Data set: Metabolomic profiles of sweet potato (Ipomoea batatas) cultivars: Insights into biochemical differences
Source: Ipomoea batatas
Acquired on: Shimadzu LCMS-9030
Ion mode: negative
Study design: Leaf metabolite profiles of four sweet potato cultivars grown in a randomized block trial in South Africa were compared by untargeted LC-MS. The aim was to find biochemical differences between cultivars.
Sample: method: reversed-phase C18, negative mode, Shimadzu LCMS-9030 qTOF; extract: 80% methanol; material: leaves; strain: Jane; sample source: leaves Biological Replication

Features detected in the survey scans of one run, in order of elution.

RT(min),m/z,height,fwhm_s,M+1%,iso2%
6.69,573.7859,1.5e3,1,-,-
6.69,593.5335,1.3e3,2,-,-
6.69,593.1873,1.2e3,2,-,-
6.70,559.4562,4.0e3,4,-,-
6.70,579.7713,2.5e3,9,-,-
6.70,576.0640,2.3e3,1,76,-
6.70,675.2003,1.9e3,7,-,-
6.70,594.1363,1.6e3,6,-,-
6.70,581.4774,1.5e3,16,70,-
6.70,576.7572,1.4e3,2,-,-
6.70,572.8516,1.2e3,4,-,-
6.70,573.4310,1.2e3,7,-,-
6.70,581.6201,1.1e3,11,91,-
6.70,576.9318,3.6e3,2,-,-
6.70,576.8356,2.1e3,6,-,-
6.70,582.2809,2.0e3,14,-,-
6.70,576.7912,1.9e3,1,-,-
6.70,574.5424,1.9e3,1,-,-
6.70,575.4687,1.4e3,3,-,-
6.70,580.4336,4.3e3,10,-,-
6.70,581.0300,2.5e3,8,-,-
6.70,576.5104,2.1e3,2,-,-
6.70,574.7992,1.9e3,4,-,-
6.70,559.4270,1.6e3,6,-,-
6.70,573.2381,1.5e3,2,-,-
6.70,574.2499,1.4e3,4,-,-
6.70,575.7150,1.4e3,2,-,-
6.70,595.0228,1.3e3,2,-,-
6.71,580.5478,2.5e3,16,-,-
6.71,580.8939,2.5e3,9,62,-
6.71,574.6634,2.4e3,4,56,-
6.71,576.1629,2.2e3,2,-,-
6.71,580.5829,1.8e3,10,-,-
6.71,593.1581,1.6e3,8,-,-
6.71,572.7820,1.3e3,3,-,-
6.71,676.1985,1.1e3,8,-,-
6.71,580.0031,4.1e3,14,-,-
6.71,574.7830,3.1e3,5,-,-
6.71,574.9335,2.6e3,3,54,-
6.71,593.3918,2.6e3,15,-,-
6.71,575.5526,2.4e3,1,-,-
6.71,574.4954,2.2e3,2,-,-
6.71,580.8663,2.0e3,5,-,-
6.71,575.7517,1.6e3,4,-,-
6.71,573.2160,1.4e3,3,-,-
6.71,573.7712,1.3e3,3,-,-
6.71,593.9573,1.3e3,1,-,-
6.71,580.6110,1.2e3,1,-,-
6.71,594.8919,1.2e3,1,110,-
6.71,594.9303,1.1e3,10,-,-
6.72,580.0620,4.0e3,11,49,-
6.72,580.0309,3.9e3,16,74,-
6.72,576.8668,2.3e3,1,-,-
6.72,574.7344,1.8e3,3,-,-
6.72,593.9128,1.5e3,3,-,-
6.72,573.9617,1.4e3,2,88,-
6.72,582.0395,1.3e3,15,59,-
6.72,580.6656,1.3e3,9,-,-
6.72,593.2162,1.3e3,3,-,-
6.72,573.0763,1.2e3,2,-,-
6.72,573.6112,1.1e3,3,-,-
6.72,580.9265,2.4e3,15,71,-
6.72,576.9419,1.8e3,2,-,-
6.72,574.7138,1.7e3,6,-,-
6.72,575.0974,1.6e3,6,-,-
6.72,581.5121,1.6e3,17,-,-
6.72,573.2857,1.5e3,5,-,-
6.72,573.7063,1.2e3,1,-,-
6.72,579.3594,4.0e3,10,-,-
6.72,593.8088,2.0e3,2,-,-
6.72,572.8675,1.9e3,1,-,-
6.72,575.1901,1.7e3,2,-,-
6.72,574.9576,1.6e3,6,-,-
6.72,575.9481,1.2e3,1,-,-
6.73,574.3637,1.7e3,2,74,-
6.73,580.6328,1.3e3,3,-,-
6.73,574.2728,1.1e3,4,-,-
6.73,594.9905,1.1e3,7,-,-
6.73,574.4259,2.6e3,2,-,-
6.73,575.1577,1.6e3,3,-,-
6.73,576.5881,1.6e3,3,-,-
6.73,581.4457,1.5e3,9,-,-
6.73,574.1269,1.2e3,3,-,-
6.73,573.9463,1.2e3,5,-,-
6.73,573.7229,1.0e3,3,-,-
6.74,575.1302,1.7e3,2,-,-
6.74,573.5731,1.7e3,2,-,-
6.74,594.0599,1.2e3,2,-,-
6.74,593.6885,1.1e3,6,-,-
6.74,691.2064,1.0e3,4,-,-
6.74,574.0439,1.0e3,4,-,-
6.74,580.1679,2.6e3,13,-,-
6.74,572.9219,1.8e3,1,-,-
6.74,576.3073,1.5e3,2,-,-
6.74,574.9844,1.4e3,3,-,-
6.74,573.6795,1.1e3,2,-,-
6.74,580.1352,3.4e3,7,-,-
6.74,579.6523,2.0e3,6,-,-
6.74,699.5163,1.6e3,1,-,-
6.74,594.8492,1.6e3,7,-,-
6.74,575.8186,1.4e3,1,-,-
6.74,573.3089,1.4e3,3,-,-
6.74,582.0716,1.4e3,10,-,-
6.74,575.7351,1.3e3,3,-,-
6.74,574.2609,1.2e3,2,104,-
6.74,573.0375,1.1e3,2,-,-
6.74,575.3774,1.1e3,2,-,-
6.74,574.3452,1.1e3,1,-,-
6.75,575.0226,1.9e3,3,-,-
6.75,576.1122,1.5e3,1,-,-
6.75,597.2891,1.3e3,8,39,-
6.75,593.9721,1.1e3,6,-,-
6.75,580.7289,1.1e3,3,-,-
6.75,580.9734,3.3e3,5,48,-
6.75,573.5804,1.5e3,3,-,-
6.75,574.5291,1.5e3,4,-,-
6.75,574.5663,1.4e3,1,-,-
6.76,559.4401,2.1e3,3,-,-
6.76,574.9206,1.8e3,1,-,-
6.76,574.0908,1.2e3,1,-,-
6.76,594.1736,1.1e3,5,-,-
6.76,574.3791,1.4e3,2,-,-
6.76,572.5432,1.2e3,2,-,-
6.76,573.3952,1.7e3,4,-,-
6.76,593.7880,1.3e3,2,-,-
6.76,576.4498,1.3e3,1,104,-
6.76,575.6398,1.2e3,4,-,-
6.76,575.2207,1.1e3,5,-,-
6.77,565.2699,2.8e3,6,-,-
6.77,580.9577,2.7e3,1,-,-
6.77,574.6926,1.8e3,4,-,-
6.77,574.9707,1.3e3,2,-,-
6.77,593.4425,2.0e3,5,55,-
6.77,593.5339,1.3e3,5,-,-
6.77,572.9013,1.2e3,2,-,-
6.78,574.6525,1.2e3,2,-,-
6.78,661.2611,3.1e3,14,-,-
6.78,519.2570,2.4e3,8,-,-
6.78,575.4735,1.4e3,1,-,-
6.78,576.2974,1.4e3,4,-,-
6.78,595.4285,1.2e3,3,-,-
6.78,697.2272,1.5e3,11,-,-
6.78,574.7417,1.4e3,3,-,-
6.78,574.2035,1.4e3,3,-,-
6.78,572.8859,1.1e3,3,-,-
6.79,576.9144,2.0e3,2,-,-
6.79,574.8533,1.2e3,1,-,-
6.79,573.2989,1.2e3,3,-,-
6.79,593.8561,1.9e3,1,-,-
6.79,574.7993,1.5e3,2,-,-
6.79,573.3998,1.2e3,2,-,-
6.79,576.5846,1.1e3,2,-,-
6.79,575.1030,1.4e3,1,-,-
6.79,564.3237,1.3e3,8,-,-
6.80,717.1879,2.1e3,15,-,-
6.80,574.6840,1.8e3,3,-,-
6.80,731.2036,1.8e3,11,-,-
6.80,574.3689,1.3e3,7,-,-
6.80,576.0996,1.2e3,5,-,-
6.80,576.8664,1.2e3,2,-,-
6.80,574.3172,1.1e3,2,-,-
6.80,749.3915,1.1e3,8,-,-
6.81,576.0875,1.4e3,4,-,-
6.81,576.8002,1.3e3,1,-,-
6.81,576.7024,1.2e3,4,-,-
6.81,555.2718,2.6e3,15,-,-
6.81,645.3867,1.2e3,1,-,-
6.81,573.4664,1.2e3,3,-,-
6.81,574.8760,1.1e3,2,-,-
6.81,309.1744,2.8e3,12,22,-
6.81,562.4502,1.4e3,3,-,-
6.81,573.6380,1.3e3,1,-,-
6.81,576.1169,1.1e3,3,-,-
6.82,574.3009,1.4e3,4,-,-
6.82,574.6246,1.7e3,2,-,-
6.82,576.9249,1.6e3,4,-,-
6.82,574.9729,1.6e3,4,-,-
6.82,574.4210,1.2e3,2,-,-
6.82,594.4545,1.1e3,3,-,-
6.82,200.8585,1.1e3,18,-,-
6.83,579.8434,3.4e3,1,-,-
6.83,574.6506,1.8e3,2,-,-
6.83,576.2474,1.3e3,2,-,-
6.83,574.7466,1.1e3,2,-,-
6.83,580.8548,2.4e3,5,-,-
6.83,574.3557,1.8e3,2,-,-
6.83,576.8191,1.4e3,5,-,-
6.83,575.4051,1.4e3,2,-,-
6.83,574.4440,1.2e3,5,-,-
6.83,572.2953,1.2e3,2,-,-
6.83,579.1854,4.2e3,6,-,-
6.83,574.4763,1.7e3,1,-,-
6.83,576.6793,1.6e3,3,-,-
6.83,576.0112,1.5e3,1,-,-
6.83,681.1940,1.4e3,16,-,-
6.83,575.0148,1.3e3,1,74,-
6.84,579.8844,4.0e3,3,-,-
6.84,581.0026,3.3e3,3,-,-
6.84,562.4554,1.5e3,3,-,-
6.84,574.5989,1.4e3,3,-,-
